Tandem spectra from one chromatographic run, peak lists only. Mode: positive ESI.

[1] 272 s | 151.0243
	peak 67.055 43
	peak 81.070 59
	peak 91.054 46
	peak 93.070 46
	peak 95.050 38
	peak 95.086 31
	peak 105.070 47
	peak 109.065 64
	peak 113.069 25
	peak 123.081 44
	peak 123.117 26
	peak 128.020 54
	peak 151.025 100

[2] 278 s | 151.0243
	peak 55.066 21
	peak 81.070 49
	peak 93.070 36
	peak 105.070 51
	peak 109.065 41
	peak 109.102 32
	peak 123.080 50
	peak 145.962 28
	peak 151.024 100

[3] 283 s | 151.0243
	peak 51.059 20
	peak 67.055 45
	peak 79.054 27
	peak 81.070 77
	peak 84.944 24
	peak 91.055 22
	peak 93.071 39
	peak 95.049 47
	peak 95.086 59
	peak 105.070 30
	peak 107.086 37
	peak 109.065 68
	peak 109.101 36
	peak 116.966 32
	peak 117.967 25
	peak 123.080 41
	peak 132.089 26
	peak 133.102 29
	peak 135.894 23
	peak 151.024 100

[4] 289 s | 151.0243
	peak 67.055 28
	peak 81.070 37
	peak 92.021 24
	peak 93.070 46
	peak 95.050 33
	peak 95.086 47
	peak 105.070 42
	peak 109.065 69
	peak 109.101 42
	peak 123.081 31
	peak 140.985 25
	peak 151.024 100

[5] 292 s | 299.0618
	peak 133.960 8
	peak 146.897 6
	peak 250.841 6
	peak 266.999 8
	peak 283.030 18
	peak 283.954 7
	peak 285.027 12
	peak 299.061 100

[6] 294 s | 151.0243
	peak 67.055 19
	peak 81.070 29
	peak 93.070 33
	peak 95.049 35
	peak 95.086 28
	peak 99.902 18
	peak 105.070 29
	peak 107.086 22
	peak 109.065 53
	peak 109.101 27
	peak 116.966 23
	peak 117.966 18
	peak 123.080 21
	peak 151.024 100

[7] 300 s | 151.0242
	peak 81.070 42
	peak 93.071 22
	peak 95.050 62
	peak 95.086 35
	peak 100.024 26
	peak 105.070 32
	peak 107.085 23
	peak 109.065 42
	peak 109.102 30
	peak 112.897 24
	peak 115.879 28
	peak 117.967 42
	peak 123.081 65
	peak 128.019 32
	peak 151.024 100

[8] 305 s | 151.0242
	peak 67.055 37
	peak 81.071 52
	peak 82.000 21
	peak 89.879 23
	peak 95.049 42
	peak 95.086 42
	peak 105.071 58
	peak 109.065 40
	peak 109.102 25
	peak 117.966 27
	peak 123.081 53
	peak 128.020 26
	peak 151.025 100

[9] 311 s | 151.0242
	peak 67.055 24
	peak 79.055 24
	peak 81.033 24
	peak 81.070 38
	peak 93.070 24
	peak 95.049 55
	peak 95.086 55
	peak 105.070 31
	peak 107.086 35
	peak 109.065 30
	peak 109.102 38
	peak 123.081 37
	peak 123.117 24
	peak 128.019 27
	peak 133.101 29
	peak 151.024 100

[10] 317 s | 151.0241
	peak 50.049 19
	peak 63.958 18
	peak 67.055 36
	peak 70.910 20
	peak 75.044 19
	peak 81.070 42
	peak 93.070 22
	peak 95.050 44
	peak 95.086 53
	peak 105.070 43
	peak 109.065 59
	peak 109.101 33
	peak 123.081 30
	peak 133.101 29
	peak 136.099 20
	peak 139.030 19
	peak 151.024 100

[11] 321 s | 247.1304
	peak 70.066 100
	peak 118.042 12
	peak 151.076 5
	peak 215.118 85
	peak 224.230 5
	peak 247.131 36

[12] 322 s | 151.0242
	peak 67.055 23
	peak 75.044 10
	peak 79.055 12
	peak 81.070 26
	peak 89.054 10
	peak 93.037 15
	peak 93.055 17
	peak 93.071 18
	peak 95.050 22
	peak 95.086 35
	peak 100.025 14
	peak 105.070 19
	peak 107.049 10
	peak 107.086 32
	peak 109.065 19
	peak 109.101 37
	peak 123.081 23
	peak 133.101 10
	peak 151.024 100

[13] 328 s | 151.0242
	peak 81.070 42
	peak 93.071 24
	peak 95.086 50
	peak 105.070 36
	peak 107.086 34
	peak 109.065 53
	peak 109.101 39
	peak 115.037 20
	peak 116.966 21
	peak 123.080 35
	peak 151.024 100

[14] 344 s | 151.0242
	peak 67.054 20
	peak 76.975 20
	peak 79.055 21
	peak 81.070 63
	peak 93.070 28
	peak 95.050 33
	peak 95.086 52
	peak 105.070 43
	peak 107.085 38
	peak 109.065 36
	peak 109.102 21
	peak 123.081 52
	peak 133.065 22
	peak 133.101 22
	peak 148.145 21
	peak 151.024 100

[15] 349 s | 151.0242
	peak 67.055 35
	peak 81.070 59
	peak 91.054 21
	peak 93.070 45
	peak 95.049 26
	peak 95.086 73
	peak 105.070 73
	peak 107.086 36
	peak 109.065 74
	peak 109.102 20
	peak 110.009 20
	peak 117.966 20
	peak 123.081 46
	peak 123.117 27
	peak 133.064 34
	peak 133.101 44
	peak 151.024 100

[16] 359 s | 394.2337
	peak 57.071 11
	peak 74.097 100
	peak 224.223 3
	peak 243.113 6
	peak 257.127 6
	peak 258.112 11
	peak 285.123 38
	peak 286.106 2
	peak 303.134 16
	peak 304.118 6

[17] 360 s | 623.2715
	peak 86.097 12
	peak 99.877 4
	peak 229.135 9
	peak 257.128 100
	peak 285.124 11
	peak 297.834 4
	peak 303.133 49
	peak 332.862 4
	peak 381.317 4

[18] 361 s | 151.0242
	peak 67.055 39
	peak 81.071 100
	peak 89.060 33
	peak 91.055 47
	peak 93.070 65
	peak 95.049 39
	peak 95.086 86
	peak 105.070 62
	peak 107.086 39
	peak 109.065 72
	peak 109.101 31
	peak 123.081 31
	peak 123.117 73
	peak 133.101 71
	peak 151.024 70

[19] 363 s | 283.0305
	peak 81.070 3
	peak 219.918 4
	peak 266.998 12
	peak 268.946 5
	peak 268.978 100

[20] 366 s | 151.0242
	peak 56.082 26
	peak 67.055 49
	peak 81.070 89
	peak 93.070 58
	peak 95.050 25
	peak 95.086 56
	peak 100.025 31
	peak 105.070 90
	peak 107.049 32
	peak 107.086 51
	peak 109.065 53
	peak 109.101 53
	peak 123.080 58
	peak 123.117 54
	peak 128.020 40
	peak 151.025 100

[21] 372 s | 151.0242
	peak 79.054 23
	peak 81.070 72
	peak 93.070 39
	peak 95.086 64
	peak 105.070 35
	peak 107.086 25
	peak 109.065 47
	peak 109.102 26
	peak 123.080 30
	peak 123.117 51
	peak 128.019 25
	peak 151.024 100

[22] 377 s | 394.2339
	peak 57.071 7
	peak 74.097 100
	peak 107.924 2
	peak 218.870 3
	peak 218.894 4
	peak 257.129 14
	peak 258.112 6
	peak 303.134 10
	peak 304.118 20

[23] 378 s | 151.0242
	peak 58.898 41
	peak 81.070 92
	peak 93.071 77
	peak 95.049 43
	peak 95.086 92
	peak 103.003 33
	peak 105.003 29
	peak 105.070 45
	peak 107.086 45
	peak 109.065 75
	peak 109.102 74
	peak 117.966 58
	peak 123.081 49
	peak 128.020 37
	peak 133.101 49
	peak 151.024 100

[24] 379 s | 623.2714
	peak 53.979 4
	peak 60.060 3
	peak 135.943 3
	peak 217.994 6
	peak 218.019 7
	peak 219.907 3
	peak 229.133 10
	peak 257.128 100
	peak 259.146 4
	peak 285.122 11
	peak 303.133 49
	peak 303.313 4
	peak 509.230 3

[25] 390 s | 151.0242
	peak 75.027 22
	peak 79.055 33
	peak 81.070 62
	peak 93.070 56
	peak 95.086 42
	peak 105.070 53
	peak 107.086 34
	peak 109.065 50
	peak 109.102 37
	peak 123.080 34
	peak 133.101 23
	peak 151.024 100

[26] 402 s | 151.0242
	peak 57.034 25
	peak 69.034 39
	peak 79.008 24
	peak 79.054 42
	peak 81.070 93
	peak 91.055 37
	peak 93.070 86
	peak 95.049 38
	peak 95.086 78
	peak 105.070 90
	peak 107.049 33
	peak 107.085 40
	peak 109.065 87
	peak 109.101 74
	peak 123.080 75
	peak 133.101 45
	peak 139.050 25
	peak 151.024 100

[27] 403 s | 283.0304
	peak 83.086 2
	peak 95.086 3
	peak 104.001 2
	peak 217.093 3
	peak 227.110 3
	peak 266.998 16
	peak 268.978 100

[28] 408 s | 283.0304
	peak 66.885 2
	peak 95.086 2
	peak 109.101 2
	peak 119.086 3
	peak 169.009 2
	peak 218.795 2
	peak 241.096 4
	peak 256.276 2
	peak 266.999 11
	peak 268.978 100

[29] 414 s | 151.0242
	peak 67.055 53
	peak 75.027 36
	peak 79.055 30
	peak 81.070 86
	peak 93.070 90
	peak 95.086 100
	peak 105.070 87
	peak 107.086 61
	peak 109.065 93
	peak 109.101 59
	peak 117.966 40
	peak 123.080 43
	peak 133.101 67
	peak 151.024 89

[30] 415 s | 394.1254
	peak 74.097 10
	peak 132.831 4
	peak 172.043 6
	peak 227.118 9
	peak 238.958 4
	peak 242.140 41
	peak 260.147 12
	peak 273.074 8
	peak 273.106 100
	peak 279.916 4

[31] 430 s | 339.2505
	peak 180.049 4
	peak 208.043 23
	peak 339.251 100

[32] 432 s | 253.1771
	peak 50.954 4
	peak 57.070 7
	peak 71.050 7
	peak 81.070 6
	peak 95.086 6
	peak 101.849 5
	peak 141.055 13
	peak 179.106 5
	peak 197.117 13
	peak 219.805 15
	peak 253.177 100

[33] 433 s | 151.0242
	peak 67.055 46
	peak 81.070 91
	peak 91.054 36
	peak 93.070 90
	peak 95.086 100
	peak 100.025 29
	peak 105.070 40
	peak 107.086 53
	peak 109.065 95
	peak 109.101 46
	peak 123.080 37
	peak 128.020 34
	peak 133.101 58
	peak 151.025 78

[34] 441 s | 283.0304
	peak 80.053 2
	peak 81.070 4
	peak 82.873 3
	peak 83.086 3
	peak 95.086 8
	peak 105.070 3
	peak 145.024 3
	peak 234.857 3
	peak 266.998 13
	peak 268.978 100

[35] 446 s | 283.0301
	peak 67.055 3
	peak 81.070 4
	peak 93.071 4
	peak 95.086 5
	peak 146.873 2
	peak 148.845 3
	peak 266.998 14
	peak 268.978 100

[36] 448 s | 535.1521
	peak 218.757 14
	peak 242.027 16
	peak 251.298 4
	peak 290.047 100
	peak 290.084 6
	peak 291.051 8
	peak 303.318 6
	peak 318.042 17
	peak 319.044 4
	peak 489.149 5

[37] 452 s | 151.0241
	peak 67.055 44
	peak 81.070 86
	peak 91.054 38
	peak 93.070 49
	peak 95.086 87
	peak 105.070 36
	peak 109.065 62
	peak 109.101 68
	peak 123.081 48
	peak 133.101 31
	peak 151.024 100

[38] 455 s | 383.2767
	peak 53.980 5
	peak 109.996 5
	peak 218.184 19
	peak 218.211 13
	peak 303.321 6
	peak 383.277 100

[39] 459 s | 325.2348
	peak 67.055 6
	peak 69.071 4
	peak 81.070 12
	peak 95.086 6
	peak 107.086 5
	peak 109.102 9
	peak 121.102 6
	peak 219.880 11
	peak 325.235 100

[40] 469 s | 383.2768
	peak 63.169 5
	peak 74.097 6
	peak 84.227 5
	peak 144.397 5
	peak 150.519 6
	peak 212.303 5
	peak 218.543 18
	peak 353.266 11
	peak 383.277 100

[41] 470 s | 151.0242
	peak 67.055 35
	peak 79.055 38
	peak 81.070 72
	peak 89.059 23
	peak 93.070 54
	peak 95.049 26
	peak 95.086 81
	peak 105.070 63
	peak 107.086 39
	peak 109.065 57
	peak 109.101 57
	peak 123.081 55
	peak 123.118 22
	peak 128.019 38
	peak 133.102 34
	peak 151.024 100

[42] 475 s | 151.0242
	peak 67.055 42
	peak 79.055 29
	peak 81.070 89
	peak 93.070 55
	peak 95.086 100
	peak 105.070 72
	peak 107.086 47
	peak 109.065 78
	peak 109.101 83
	peak 123.080 64
	peak 128.019 34
	peak 133.102 37
	peak 146.029 36
	peak 151.024 75

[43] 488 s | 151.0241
	peak 59.989 31
	peak 67.055 50
	peak 79.054 43
	peak 81.070 98
	peak 91.055 36
	peak 93.070 72
	peak 95.050 40
	peak 95.086 70
	peak 105.070 66
	peak 107.087 42
	peak 109.065 44
	peak 109.101 92
	peak 123.080 97
	peak 123.117 38
	peak 133.101 90
	peak 149.118 32
	peak 151.024 100

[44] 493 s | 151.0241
	peak 67.055 50
	peak 81.070 100
	peak 93.070 74
	peak 95.049 51
	peak 95.086 96
	peak 105.070 71
	peak 107.086 54
	peak 108.058 36
	peak 109.065 81
	peak 109.102 84
	peak 120.930 30
	peak 123.081 45
	peak 128.020 37
	peak 151.024 85

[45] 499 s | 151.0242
	peak 67.055 71
	peak 73.048 45
	peak 81.070 92
	peak 93.070 29
	peak 95.086 100
	peak 107.086 33
	peak 109.065 85
	peak 109.102 39
	peak 123.117 36
	peak 128.020 70
	peak 151.024 91

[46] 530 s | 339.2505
	peak 81.071 4
	peak 154.101 5
	peak 243.145 5
	peak 300.719 5
	peak 339.251 100

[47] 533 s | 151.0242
	peak 67.055 64
	peak 81.070 79
	peak 93.070 65
	peak 95.049 29
	peak 95.086 66
	peak 105.070 59
	peak 107.085 62
	peak 109.065 43
	peak 109.101 34
	peak 123.081 32
	peak 128.019 43
	peak 133.101 46
	peak 151.024 100

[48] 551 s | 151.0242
	peak 67.055 44
	peak 81.070 65
	peak 93.070 60
	peak 95.050 41
	peak 95.086 63
	peak 100.025 21
	peak 105.070 44
	peak 109.065 40
	peak 109.102 53
	peak 123.081 33
	peak 123.117 22
	peak 128.020 44
	peak 133.102 47
	peak 151.025 100

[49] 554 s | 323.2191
	peak 81.071 6
	peak 95.086 5
	peak 105.070 4
	peak 216.116 3
	peak 243.215 4
	peak 273.184 4
	peak 305.209 11
	peak 323.219 100

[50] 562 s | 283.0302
	peak 67.055 3
	peak 71.050 4
	peak 81.070 6
	peak 83.086 4
	peak 95.086 5
	peak 138.150 4
	peak 164.864 3
	peak 169.859 4
	peak 175.895 4
	peak 185.893 3
	peak 201.776 4
	peak 219.258 8
	peak 240.947 4
	peak 266.999 8
	peak 268.978 100

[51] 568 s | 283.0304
	peak 71.050 5
	peak 81.070 4
	peak 224.254 4
	peak 267.000 11
	peak 268.978 100

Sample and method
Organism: Oscillatoria acuminata PCC 6304
MS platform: Q Exactive HF
Study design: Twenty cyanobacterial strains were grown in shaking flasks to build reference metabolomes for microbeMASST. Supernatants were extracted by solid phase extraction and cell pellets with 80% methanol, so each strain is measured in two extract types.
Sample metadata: setting: shaking flask culture; extract: solid phase extraction; material: culture supernatant
Study: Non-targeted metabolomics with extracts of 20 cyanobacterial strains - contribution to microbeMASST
